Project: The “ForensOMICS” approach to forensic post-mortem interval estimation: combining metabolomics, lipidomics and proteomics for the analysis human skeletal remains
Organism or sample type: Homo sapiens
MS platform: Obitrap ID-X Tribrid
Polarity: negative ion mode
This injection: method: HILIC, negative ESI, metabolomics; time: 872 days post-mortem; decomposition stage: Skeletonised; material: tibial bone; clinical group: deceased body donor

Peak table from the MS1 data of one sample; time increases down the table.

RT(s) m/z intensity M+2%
171 752.572 7.5e4 -
171 480.404 7.4e4 -
171 508.374 6.7e4 -
171 622.438 6.3e4 -
171 412.341 5.9e4 -
171 673.428 5.7e4 -
171 689.427 5.3e4 -
171 452.921 3.1e5 -
171 403.287 2.8e5 -
171 1179.894 2.6e5 -
171 636.445 2.4e5 -
171 691.534 2.4e5 -
171 477.321 2.1e5 -
171 455.248 2.0e5 -
171 442.352 1.7e5 -
171 503.339 1.6e5 -
171 492.404 1.5e5 -
171 391.320 1.4e5 -
171 758.500 1.4e5 -
171 527.288 1.4e5 -
171 440.282 1.2e5 -
171 637.485 1.1e5 -
171 422.288 1.1e5 -
171 559.469 1.0e5 -
171 837.393 9.8e4 -
171 631.417 9.6e4 -
171 620.410 9.5e4 -
171 375.209 9.1e4 -
171 558.414 8.3e4 -
171 546.422 7.2e4 -
171 600.373 6.8e4 -
171 423.287 6.7e4 -
171 447.346 5.6e4 -
171 514.381 5.5e4 -
172 384.934 3.0e5 -
172 405.302 2.3e5 -
172 397.305 1.9e5 -
172 520.908 1.4e5 -
172 411.232 1.2e5 -
172 475.155 1.1e5 -
